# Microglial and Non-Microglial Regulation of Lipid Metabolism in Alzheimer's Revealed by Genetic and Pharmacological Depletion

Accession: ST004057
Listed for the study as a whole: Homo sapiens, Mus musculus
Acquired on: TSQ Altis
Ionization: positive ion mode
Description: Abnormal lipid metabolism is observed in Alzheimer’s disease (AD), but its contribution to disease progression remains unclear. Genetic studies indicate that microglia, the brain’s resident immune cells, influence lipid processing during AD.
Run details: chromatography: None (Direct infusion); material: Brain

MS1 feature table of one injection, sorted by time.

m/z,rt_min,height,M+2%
903.5,6.05,6.3e5,-
706.0,6.05,4.6e5,-
906.0,6.05,4.4e5,-
716.8,6.05,4.4e5,-
675.2,6.06,5.5e5,-
709.5,6.06,5.4e5,-
919.2,6.06,5.0e5,-
801.3,6.07,5.3e5,-
753.9,6.07,4.8e5,-
864.8,6.07,4.5e5,-
721.6,6.09,8.6e5,-
609.1,6.09,5.8e5,-
995.9,6.09,4.3e5,-
758.2,6.10,6.5e5,-
655.3,6.10,5.5e5,-
711.2,6.10,5.5e5,-
942.3,6.10,5.0e5,-
623.2,6.10,4.8e5,-
678.6,6.10,4.7e5,-
929.5,6.10,4.5e5,-
661.8,6.10,4.4e5,-
689.7,6.10,4.4e5,-
647.2,6.11,7.0e5,-
629.5,6.11,6.2e5,-
962.7,6.11,5.3e5,-
912.4,6.11,4.9e5,-
861.7,6.11,4.8e5,-
828.9,6.11,4.5e5,-
907.4,6.11,4.5e5,-
866.8,6.11,4.4e5,-
900.3,6.13,7.9e5,-
918.7,6.13,6.2e5,-
920.4,6.13,5.6e5,-
901.6,6.13,5.5e5,-
875.3,6.13,5.3e5,-
954.3,6.13,4.6e5,-
976.4,6.13,4.6e5,-
840.6,6.14,8.0e5,-
772.2,6.14,6.1e5,-
744.6,6.14,4.8e5,-
620.3,6.14,4.7e5,-
638.6,6.14,4.3e5,-
854.4,6.15,6.8e5,-
856.4,6.15,5.4e5,-
611.7,6.15,5.3e5,-
829.7,6.15,5.2e5,-
842.2,6.15,4.9e5,-
877.6,6.15,4.9e5,-
906.3,6.15,4.7e5,-
958.6,6.15,4.6e5,-
879.2,6.17,5.4e5,-
888.7,6.17,5.0e5,-
872.3,6.17,4.8e5,-
634.9,6.17,4.7e5,-
930.5,6.17,4.5e5,-
878.4,6.18,5.5e5,-
659.2,6.18,5.0e5,-
607.0,6.18,4.9e5,-
891.4,6.18,4.9e5,-
672.7,6.18,4.7e5,-
618.3,6.18,4.4e5,-
644.9,6.19,1.2e6,-
775.3,6.19,8.7e5,-
852.5,6.19,6.6e5,-
896.5,6.19,6.1e5,-
909.4,6.19,4.4e5,-
944.5,6.21,5.3e5,-
973.9,6.21,5.2e5,-
900.3,6.21,5.0e5,-
671.0,6.21,4.7e5,-
843.4,6.21,4.6e5,-
700.4,6.22,8.4e5,-
611.1,6.22,6.0e5,-
761.5,6.22,5.9e5,-
869.6,6.22,5.5e5,-
750.2,6.22,5.2e5,-
686.9,6.22,5.0e5,-
728.4,6.22,4.9e5,-
628.9,6.22,4.8e5,-
713.3,6.22,4.7e5,-
630.0,6.22,4.6e5,-
666.8,6.22,4.6e5,-
986.4,6.22,4.5e5,-
706.0,6.22,4.5e5,-
982.5,6.22,4.4e5,-
733.4,6.23,5.8e5,-
980.4,6.23,5.7e5,-
665.4,6.23,5.1e5,-
936.6,6.23,4.9e5,-
757.7,6.23,4.9e5,-
719.9,6.23,4.6e5,-
664.1,6.23,4.6e5,-
704.6,6.23,4.6e5,-
703.0,6.23,4.6e5,-
677.7,6.23,4.6e5,-
605.9,6.23,4.4e5,-
822.0,6.25,5.6e5,-
921.7,6.25,4.8e5,-
882.3,6.25,4.8e5,-
689.0,6.25,4.8e5,-
732.2,6.25,4.5e5,-
656.7,6.25,4.5e5,-
614.8,6.26,7.3e5,-
679.4,6.26,7.1e5,-
825.5,6.26,6.7e5,-
647.6,6.26,5.2e5,-
714.1,6.26,5.2e5,-
619.5,6.26,4.9e5,-
932.6,6.26,4.9e5,-
758.2,6.27,7.5e5,-
946.5,6.27,4.9e5,-
735.2,6.27,4.7e5,-
888.2,6.27,4.5e5,-
824.2,6.29,5.8e5,-
629.2,6.29,5.6e5,-
646.9,6.29,5.3e5,-
880.7,6.29,5.1e5,-
655.3,6.29,5.0e5,-
627.7,6.29,5.0e5,-
830.2,6.29,4.9e5,-
660.5,6.29,4.5e5,-
703.4,6.30,7.8e5,-
831.5,6.30,5.5e5,-
867.5,6.30,5.1e5,-
673.3,6.30,5.1e5,-
601.6,6.30,4.8e5,-
931.5,6.31,5.2e5,-
848.7,6.33,7.8e5,-
870.1,6.33,5.1e5,-
933.5,6.33,5.0e5,-
842.2,6.33,4.9e5,-
907.5,6.33,4.6e5,-
939.8,6.33,4.6e5,-
954.7,6.33,4.5e5,-
679.0,6.34,5.6e5,-
607.4,6.34,5.3e5,-
914.4,6.34,4.6e5,-
615.8,6.35,6.2e5,-
858.5,6.35,6.0e5,-
826.2,6.35,5.1e5,-
704.1,6.35,5.0e5,-
875.4,6.35,4.9e5,-
649.2,6.35,4.8e5,-
712.3,6.35,4.7e5,-
750.5,6.37,6.4e5,-
685.0,6.37,5.6e5,-
687.6,6.37,5.4e5,-
628.1,6.37,4.4e5,-
994.4,6.37,4.4e5,-
754.2,6.38,8.2e5,-
605.0,6.38,6.9e5,-
757.3,6.38,5.6e5,-
605.8,6.38,5.3e5,-
710.2,6.38,5.1e5,-
956.6,6.38,4.9e5,-
810.5,6.39,9.4e5,-
927.4,6.39,5.1e5,-
958.3,6.39,4.9e5,-
736.9,6.41,6.1e5,-
629.0,6.41,4.8e5,-
750.0,6.41,4.5e5,-
859.1,6.41,4.4e5,-
634.9,6.42,5.7e5,-
668.4,6.42,5.6e5,-
798.9,6.42,5.3e5,-
829.3,6.42,4.9e5,-
891.6,6.42,4.8e5,-
877.8,6.42,4.6e5,-
674.6,6.42,4.6e5,-
649.5,6.42,4.5e5,-
885.2,6.42,4.4e5,-
962.6,6.42,4.4e5,-
715.1,6.43,5.1e5,-
728.1,6.43,4.9e5,-
612.4,6.43,4.9e5,-
614.3,6.45,5.0e5,-
990.6,6.45,4.6e5,-
984.4,6.45,4.4e5,-
749.1,6.46,6.5e5,-
848.7,6.46,5.5e5,-
627.1,6.46,5.2e5,-
648.8,6.46,5.0e5,-
726.8,6.47,7.2e5,-
744.8,6.47,5.9e5,-
641.7,6.47,5.8e5,-
700.1,6.47,5.4e5,-
620.8,6.47,4.5e5,-
637.2,6.49,7.9e5,-
631.4,6.49,6.9e5,-
657.1,6.49,6.2e5,-
650.9,6.49,6.1e5,-
894.9,6.49,5.1e5,-
920.5,6.49,5.0e5,-
914.0,6.49,4.9e5,-
934.6,6.49,4.6e5,-
957.5,6.49,4.6e5,-
708.6,6.50,6.8e5,-
611.4,6.50,6.4e5,-
654.8,6.50,5.5e5,-
881.7,6.50,4.7e5,-
922.9,6.50,4.7e5,-
992.5,6.50,4.4e5,-
639.7,6.50,4.4e5,-
871.5,6.51,5.1e5,-
672.9,6.51,5.0e5,-
930.8,6.51,4.9e5,-
905.7,6.51,4.6e5,-
847.2,6.51,4.6e5,-
943.9,6.51,4.6e5,-
797.0,6.51,4.4e5,-
902.0,6.51,4.3e5,-
724.4,6.53,1.0e6,-
750.6,6.53,7.2e5,-
730.6,6.53,7.1e5,-
653.3,6.53,5.9e5,-
616.4,6.53,5.6e5,-
937.9,6.53,4.7e5,-
936.3,6.53,4.5e5,-
778.8,6.53,4.3e5,-
641.2,6.54,1.0e6,-
840.2,6.54,7.1e5,-
613.6,6.54,6.6e5,-
633.6,6.54,5.3e5,-
858.7,6.54,4.8e5,-
647.5,6.55,6.7e5,-
880.3,6.55,5.2e5,-
748.6,6.55,5.1e5,-
948.5,6.55,4.9e5,-
921.4,6.55,4.7e5,-
897.8,6.55,4.6e5,-
971.6,6.55,4.6e5,-
940.1,6.55,4.4e5,-
711.5,6.57,6.2e5,-
747.7,6.57,5.0e5,-
646.6,6.58,5.2e5,-
886.9,6.58,4.5e5,-
752.1,6.59,6.6e5,-
826.9,6.59,5.3e5,-
611.0,6.59,5.2e5,-
698.7,6.59,4.9e5,-
717.3,6.59,4.9e5,-
828.3,6.59,4.8e5,-
886.0,6.59,4.5e5,-
850.9,6.61,5.4e5,-
679.0,6.61,5.3e5,-
955.5,6.61,5.3e5,-
895.6,6.61,4.7e5,-
672.5,6.62,6.2e5,-
733.9,6.62,5.2e5,-
877.4,6.62,4.7e5,-
617.1,6.62,4.6e5,-
610.5,6.62,4.6e5,-
965.0,6.62,4.6e5,-
724.0,6.62,4.4e5,-
878.2,6.62,4.4e5,-
841.8,6.63,6.0e5,-
868.2,6.63,5.1e5,-
710.1,6.63,4.5e5,-
736.5,6.65,7.4e5,-
747.3,6.65,6.5e5,-
763.2,6.65,6.2e5,-
904.0,6.65,5.8e5,-
970.2,6.65,5.7e5,-
635.9,6.65,4.9e5,-
704.4,6.65,4.8e5,-
974.5,6.65,4.4e5,-
684.3,6.65,4.3e5,-
773.2,6.66,6.4e5,-
651.5,6.66,6.2e5,-
708.6,6.66,5.6e5,-
968.7,6.66,5.6e5,-
880.2,6.66,4.5e5,-
899.8,6.67,5.1e5,-
755.1,6.67,4.8e5,-
963.1,6.67,4.8e5,-
713.1,6.67,4.8e5,-
625.0,6.67,4.7e5,-
916.5,6.67,4.6e5,-
601.1,6.69,5.5e5,-
607.3,6.69,5.5e5,-
943.4,6.69,4.4e5,-
656.3,6.69,4.3e5,-
900.3,6.70,5.5e5,-
690.7,6.70,4.8e5,-
950.5,6.70,4.8e5,-
872.7,6.70,4.6e5,-
611.3,6.73,6.1e5,-
607.0,6.73,5.8e5,-
801.7,6.73,5.6e5,-
902.6,6.73,4.6e5,-
878.8,6.73,4.4e5,-
873.8,6.73,4.4e5,-
995.3,6.74,6.6e5,-
994.7,6.74,5.2e5,-
722.7,6.74,4.9e5,-
631.1,6.74,4.9e5,-
717.8,6.74,4.6e5,-
703.1,6.74,4.5e5,-
893.0,6.74,4.3e5,-
633.3,6.75,5.5e5,-
719.2,6.75,4.7e5,-
850.2,6.77,5.5e5,-
912.7,6.77,4.9e5,-
705.6,6.77,4.5e5,-
655.6,6.78,5.2e5,-
674.9,6.78,5.2e5,-
732.9,6.78,4.8e5,-
697.1,6.78,4.7e5,-
882.9,6.78,4.3e5,-
981.3,6.79,4.6e5,-
685.3,6.81,6.6e5,-
637.0,6.81,5.1e5,-
764.6,6.82,8.0e5,-
822.7,6.82,5.6e5,-
982.7,6.85,4.4e5,-
868.1,6.86,4.7e5,-
649.6,6.87,4.7e5,-
856.7,6.87,4.3e5,-
650.9,6.90,5.3e5,-
981.4,6.95,4.6e5,-
